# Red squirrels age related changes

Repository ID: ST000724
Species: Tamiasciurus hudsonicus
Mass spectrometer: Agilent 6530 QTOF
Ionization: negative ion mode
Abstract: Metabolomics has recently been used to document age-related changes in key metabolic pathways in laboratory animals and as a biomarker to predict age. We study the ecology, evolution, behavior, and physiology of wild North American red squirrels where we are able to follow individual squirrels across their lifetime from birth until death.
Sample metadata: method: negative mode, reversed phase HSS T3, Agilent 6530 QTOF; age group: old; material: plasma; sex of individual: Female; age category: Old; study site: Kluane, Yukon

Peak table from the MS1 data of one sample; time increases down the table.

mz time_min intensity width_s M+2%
751.551 24.36 1.7e3 2 -
814.561 24.37 7.9e3 8 -
920.563 24.37 3.7e3 4 25
770.514 24.38 5.6e3 6 -
720.499 24.40 1.6e3 5 -
555.442 24.41 2.3e3 6 19
708.499 24.42 1.9e3 3 -
834.535 24.43 1.6e3 10 -
776.530 24.44 1.8e3 4 -
773.537 24.46 2.0e3 5 -
734.511 24.46 1.5e3 5 -
806.561 24.47 2.1e3 6 -
862.440 24.48 1.9e3 2 60
619.425 24.48 1.9e3 4 -
305.180 24.48 1.6e3 5 -
722.514 24.49 9.5e3 4 -
696.605 24.49 5.0e3 4 16
888.540 24.49 1.9e3 6 -
609.398 24.49 1.8e3 5 -
862.542 24.49 1.7e3 8 -
726.509 24.50 9.1e3 4 20
572.482 24.50 8.1e3 3 36
782.496 24.50 2.1e3 3 -
870.548 24.51 9.5e3 4 17
439.416 24.51 5.7e3 4 -
836.582 24.52 2.0e3 5 25
173.927 24.53 7.1e3 30 -
788.975 24.53 2.1e3 7 -
421.329 24.53 1.9e3 4 -
842.549 24.54 9.6e3 4 47
353.342 24.54 8.0e3 4 -
920.566 24.54 7.1e3 3 -
482.273 24.54 1.8e3 4 -
218.953 24.54 1.6e3 7 -
129.936 24.55 6.0e3 11 -
776.526 24.56 3.8e3 5 -
752.639 24.57 1.7e3 5 -
888.557 24.59 1.7e3 5 -
724.532 24.60 3.0e3 4 -
964.552 24.65 1.7e3 5 -
526.279 24.66 2.7e3 2 -
599.492 24.66 1.6e3 5 -
774.545 24.67 9.5e3 9 -
504.271 24.67 7.9e3 6 -
738.512 24.67 6.6e3 5 -
607.458 24.67 6.2e3 3 -
843.577 24.67 5.7e3 6 -
864.576 24.67 5.4e3 5 32
101.935 24.67 5.3e3 7 -
779.542 24.67 5.2e3 2 -
598.497 24.67 4.5e3 4 -
835.557 24.67 4.5e3 3 -
473.402 24.67 4.3e3 3 -
902.590 24.67 2.6e3 7 -
467.443 24.67 2.5e3 3 -
221.947 24.67 2.4e3 6 -
597.431 24.67 2.4e3 3 -
531.274 24.67 2.3e3 5 -
132.935 24.67 2.1e3 3 -
528.273 24.67 2.1e3 6 82
488.281 24.67 2.0e3 5 -
600.495 24.67 1.9e3 4 -
918.621 24.67 1.8e3 3 -
519.402 24.67 1.7e3 4 -
987.713 24.68 9.0e3 5 35
507.274 24.68 7.1e3 5 15
985.698 24.68 6.6e3 5 -
798.589 24.68 6.5e3 4 -
788.532 24.68 5.9e3 4 -
714.511 24.68 5.6e3 5 -
789.546 24.68 4.8e3 5 -
744.551 24.68 4.8e3 6 -
981.676 24.68 4.8e3 5 -
542.290 24.68 4.2e3 6 19
797.552 24.68 4.1e3 5 -
762.526 24.68 3.8e3 6 -
255.232 24.68 3.7e3 4 -
562.297 24.68 3.2e3 6 -
102.935 24.68 3.2e3 5 -
339.201 24.68 3.0e3 7 -
716.530 24.68 2.9e3 6 -
850.569 24.68 2.9e3 5 -
977.690 24.68 2.9e3 5 73
845.561 24.68 2.8e3 5 -
702.511 24.68 2.8e3 4 -
279.233 24.68 2.7e3 5 -
679.518 24.68 2.6e3 4 -
421.227 24.68 2.4e3 7 -
478.298 24.68 2.3e3 5 -
822.552 24.68 2.2e3 5 -
337.206 24.68 2.1e3 6 -
653.494 24.68 2.1e3 3 -
890.457 24.68 2.0e3 5 -
991.723 24.68 1.9e3 4 -
480.306 24.68 1.8e3 5 -
136.897 24.68 1.7e3 4 -
959.691 24.68 1.6e3 4 -
566.276 24.68 1.6e3 6 -
911.578 24.68 1.6e3 5 -
884.574 24.68 1.6e3 4 -
431.194 24.68 1.6e3 5 -
782.550 24.68 1.5e3 5 -
411.384 24.68 1.4e3 3 -
116.928 24.69 9.8e3 4 13
857.525 24.69 9.1e3 5 -
192.928 24.69 6.4e3 5 -
146.925 24.69 6.3e3 5 -
734.514 24.69 6.0e3 4 -
755.542 24.69 5.5e3 5 -
621.306 24.69 5.4e3 4 -
771.530 24.69 5.1e3 5 -
110.976 24.69 3.7e3 4 -
179.056 24.69 3.5e3 5 -
477.305 24.69 3.5e3 5 -
465.426 24.69 3.4e3 3 -
982.695 24.69 3.2e3 5 -
571.292 24.69 3.0e3 5 -
715.526 24.69 2.8e3 4 -
859.547 24.69 2.7e3 5 -
691.534 24.69 2.2e3 3 -
351.250 24.69 2.0e3 5 -
281.248 24.69 2.0e3 4 -
787.547 24.69 1.9e3 4 -
796.541 24.69 1.9e3 6 -
801.563 24.69 1.8e3 6 -
961.730 24.69 1.8e3 3 -
851.587 24.69 1.7e3 5 -
377.270 24.69 1.6e3 6 -
307.192 24.69 1.6e3 6 -
180.900 24.69 1.6e3 4 -
533.292 24.69 1.6e3 6 -
993.697 24.69 1.6e3 3 -
599.323 24.69 1.5e3 6 -
831.583 24.70 7.4e3 12 -
813.566 24.70 5.0e3 5 -
557.457 24.70 4.4e3 4 -
736.526 24.70 3.9e3 4 -
283.264 24.70 3.8e3 4 -
134.892 24.70 3.0e3 6 -
751.540 24.70 2.9e3 6 -
148.931 24.70 2.8e3 5 -
969.698 24.70 2.5e3 5 -
323.219 24.70 2.4e3 5 -
906.602 24.70 2.1e3 5 -
975.673 24.70 2.1e3 6 -
194.925 24.70 2.0e3 5 -
190.928 24.70 1.9e3 5 -
916.621 24.70 1.8e3 5 -
758.563 24.70 1.7e3 4 -
965.684 24.70 1.5e3 3 -
849.579 24.70 1.5e3 6 -
832.527 24.71 9.7e3 3 -
826.564 24.71 5.9e3 5 -
483.275 24.71 4.2e3 5 -
760.532 24.71 3.7e3 5 -
717.534 24.71 1.7e3 5 -
403.167 24.71 1.5e3 5 -
983.686 24.71 9.9e3 5 -
119.036 24.71 6.1e3 9 -
255.234 24.71 4.0e3 5 -
654.568 24.71 3.1e3 4 -
870.452 24.71 2.8e3 3 -
98.939 24.71 2.4e3 7 -
944.643 24.71 2.1e3 4 -
914.510 24.71 2.0e3 3 -
870.560 24.71 2.0e3 7 -
860.573 24.71 2.0e3 7 -
872.449 24.71 1.8e3 4 -
869.581 24.71 1.8e3 3 -
516.280 24.72 4.8e3 6 -
633.474 24.72 3.6e3 3 21
920.634 24.72 3.4e3 2 -
145.925 24.72 3.1e3 6 -
908.575 24.72 2.7e3 3 -
691.527 24.72 2.5e3 6 -
128.949 24.72 2.3e3 7 -
625.452 24.72 2.1e3 4 -
512.282 24.72 2.0e3 5 -
391.289 24.72 1.9e3 7 -
591.461 24.72 1.8e3 4 -
173.959 24.72 1.8e3 4 -
781.562 24.72 1.7e3 4 -
623.444 24.72 1.5e3 3 -
836.574 24.73 2.8e3 8 -
690.509 24.73 2.2e3 5 -
738.624 24.74 8.0e3 4 -
678.603 24.74 1.5e3 4 -
628.553 24.75 1.0e4 4 10
618.522 24.75 1.5e3 4 -
786.570 24.76 2.7e3 5 -
844.565 24.76 4.4e3 13 88
922.584 24.76 3.5e3 4 20
806.550 24.77 6.7e3 4 -
884.565 24.77 4.9e3 4 -
857.579 24.77 2.3e3 3 -
596.527 24.81 8.5e3 4 10
819.556 24.81 7.8e3 4 -
710.514 24.82 3.6e3 4 -
914.524 24.83 1.5e3 8 -
812.581 24.85 5.3e3 5 -
808.522 24.85 2.5e3 3 -
801.611 24.86 5.3e3 5 -
712.528 24.87 1.9e3 6 -
788.581 24.89 5.5e3 6 -
515.289 24.91 4.2e3 4 53
890.528 24.91 2.3e3 6 -
496.287 24.92 7.1e3 4 -
497.298 24.92 3.2e3 4 -
837.645 24.92 1.8e3 3 -
798.549 24.93 1.6e3 8 -
540.314 24.94 3.2e3 4 -
862.553 24.94 2.5e3 5 43
920.640 24.94 1.5e3 5 -
824.582 24.95 2.8e3 4 -
940.550 24.95 2.1e3 5 -
129.936 24.96 6.1e3 21 -
736.529 24.97 8.1e3 5 -
174.955 24.98 4.1e3 35 -
936.553 24.98 1.6e3 5 -
964.534 24.98 1.5e3 5 -
159.947 24.98 1.5e3 14 -
868.565 24.99 7.5e3 5 57
173.929 24.99 7.5e3 8 -
231.932 24.99 2.2e3 10 -
906.587 24.99 1.7e3 5 21
147.927 24.99 1.6e3 20 -
946.579 25.00 8.8e3 5 25
339.200 25.00 2.2e3 10 -
858.532 25.01 3.3e3 4 -
134.866 25.01 2.3e3 9 -
163.898 25.01 2.2e3 7 -
134.891 25.01 1.5e3 8 -
362.945 25.01 1.5e3 8 -
842.592 25.02 7.9e3 5 -
789.613 25.02 6.4e3 4 -
898.580 25.02 4.9e3 4 19
866.592 25.02 1.5e3 14 -
814.596 25.03 7.0e3 4 -
750.543 25.04 6.5e3 6 15
922.580 25.05 6.5e3 4 14
712.529 25.05 5.5e3 4 17
662.512 25.06 1.7e3 4 -
774.546 25.06 7.5e3 5 -
778.543 25.06 2.7e3 5 -
754.542 25.07 4.9e3 6 -
736.529 25.08 1.0e4 5 -
951.833 25.09 1.8e3 4 -
672.580 25.10 4.1e3 9 -
804.560 25.10 1.7e3 3 -
738.540 25.12 4.2e3 6 -
762.543 25.12 4.1e3 5 24
816.557 25.15 3.1e3 5 -
776.558 25.15 2.0e3 13 -
712.528 25.16 4.7e3 5 -
714.542 25.18 3.1e3 5 34
842.468 25.18 2.0e3 5 -
750.545 25.20 8.0e3 6 21
916.542 25.20 2.9e3 15 27
780.555 25.20 2.1e3 5 24
842.591 25.21 3.0e3 5 -
836.581 25.21 2.4e3 5 -
600.513 25.21 8.0e3 4 44
810.531 25.21 3.7e3 5 -
794.566 25.22 3.0e3 6 -
844.574 25.22 2.1e3 6 -
764.570 25.24 2.3e3 5 -
870.581 25.24 2.2e3 6 62
642.569 25.24 1.6e3 10 -
792.555 25.25 9.5e3 5 -
966.565 25.25 2.3e3 11 -
948.593 25.26 2.4e3 5 -
812.580 25.26 2.8e3 5 -
788.578 25.26 1.6e3 8 -
888.565 25.27 3.6e3 14 -
810.549 25.27 1.8e3 6 -
466.308 25.27 1.5e3 15 -
756.556 25.28 1.6e3 7 -
769.558 25.29 4.1e3 6 29
700.529 25.29 3.5e3 5 -
886.574 25.30 3.7e3 7 -
859.619 25.30 2.9e3 5 -
808.565 25.30 2.8e3 6 -
730.540 25.30 2.4e3 5 -
173.927 25.31 9.9e3 20 -
467.448 25.31 3.2e3 4 -
714.542 25.31 1.6e3 5 -
926.604 25.31 1.8e3 5 -
173.957 25.32 5.5e3 3 -
828.578 25.32 1.5e3 17 -
159.947 25.33 2.0e3 51 -
203.972 25.34 2.2e3 15 -
348.950 25.34 1.6e3 7 -
804.575 25.34 1.4e3 10 -
119.908 25.35 4.9e3 7 -
814.597 25.35 4.3e3 5 -
862.598 25.35 4.1e3 3 -
362.946 25.35 3.0e3 8 -
165.895 25.36 2.9e3 5 -
231.931 25.36 2.6e3 58 -
597.305 25.36 1.6e3 28 -
870.598 25.36 1.6e3 6 -
163.898 25.36 6.6e3 6 -
794.540 25.37 2.2e3 3 -
121.905 25.37 1.9e3 6 -
171.945 25.37 1.6e3 13 -
868.609 25.38 5.2e3 4 -
381.373 25.38 3.0e3 4 -
840.609 25.38 2.4e3 11 -
132.941 25.38 1.8e3 14 -
992.581 25.40 2.5e3 23 -
861.562 25.40 1.5e3 28 -
780.562 25.41 2.4e3 5 37
987.713 25.41 1.5e3 10 52
685.506 25.41 7.1e3 4 -
675.477 25.41 3.8e3 4 44
871.610 25.42 3.1e3 7 -
833.524 25.42 2.4e3 14 -
715.577 25.42 2.0e3 4 -
134.864 25.42 1.7e3 25 -
173.929 25.43 9.7e3 15 -
702.545 25.43 1.8e3 5 -
795.588 25.43 1.7e3 6 -
635.491 25.44 1.8e3 4 -
870.584 25.45 2.0e3 4 -
625.463 25.45 1.6e3 4 -
636.557 25.46 8.0e3 5 11
849.580 25.46 2.6e3 12 -
948.596 25.46 2.3e3 6 -
626.526 25.46 2.0e3 4 46
838.597 25.46 5.4e3 5 -
756.555 25.46 2.8e3 6 20
654.478 25.46 2.6e3 6 -
942.556 25.47 3.1e3 13 -
818.537 25.51 3.0e3 6 -
612.558 25.51 2.4e3 5 -
943.559 25.51 2.0e3 11 25
868.609 25.52 9.4e3 6 23
800.561 25.52 1.5e3 6 -
780.556 25.54 2.1e3 6 -
864.600 25.54 1.8e3 9 -
936.590 25.54 1.7e3 6 -
686.594 25.55 2.3e3 6 -
874.581 25.56 3.5e3 6 18
796.565 25.56 2.8e3 7 44
814.599 25.56 2.4e3 5 -
776.561 25.56 9.5e3 5 16
847.602 25.56 3.2e3 7 -
914.570 25.56 2.2e3 17 -
742.530 25.59 6.2e3 5 22
794.536 25.59 3.7e3 5 -
836.585 25.59 2.8e3 6 -
930.551 25.59 2.0e3 6 -
348.951 25.59 1.5e3 5 -
912.594 25.61 9.0e3 6 -
756.557 25.61 2.7e3 5 -
834.576 25.61 5.9e3 5 -
980.583 25.61 2.5e3 6 -
902.565 25.62 2.4e3 5 -
916.553 25.62 1.5e3 6 -
883.622 25.63 2.8e3 18 -
155.865 25.64 1.5e3 8 -
362.947 25.65 3.1e3 10 -
153.868 25.65 1.9e3 7 -
950.607 25.65 1.6e3 5 -
882.622 25.66 4.5e3 17 -
348.949 25.66 1.5e3 4 -
614.528 25.67 6.2e3 5 39
908.599 25.67 2.9e3 4 20
710.503 25.67 1.6e3 5 -
898.583 25.67 1.5e3 6 -
415.226 25.67 2.7e3 33 -
102.943 25.67 1.6e3 9 -
624.557 25.68 8.5e3 6 10
820.557 25.68 2.4e3 6 -
829.641 25.70 2.8e3 6 -
129.936 25.72 9.4e3 45 -
918.553 25.72 4.7e3 10 25
509.289 25.72 2.3e3 12 -
147.927 25.72 2.1e3 9 -
990.751 25.73 1.9e3 6 36
103.937 25.73 1.6e3 7 -
904.543 25.73 1.5e3 8 -
727.545 25.73 1.5e3 6 -
714.541 25.73 1.5e3 4 -
816.613 25.74 9.3e3 7 18
812.543 25.76 2.2e3 6 23
794.570 25.76 2.1e3 5 -
884.610 25.77 2.1e3 16 -
226.978 25.77 1.7e3 171 -
890.568 25.78 3.4e3 15 -
796.552 25.79 3.4e3 6 -
962.568 25.79 1.9e3 13 -
968.582 25.81 3.9e3 16 -
958.555 25.82 1.6e3 10 49
923.645 25.83 3.4e3 6 25
845.632 25.83 3.1e3 7 52
687.521 25.83 2.1e3 8 19
102.947 25.84 2.3e3 4 -
677.492 25.85 4.4e3 8 42
830.595 25.85 2.3e3 30 -
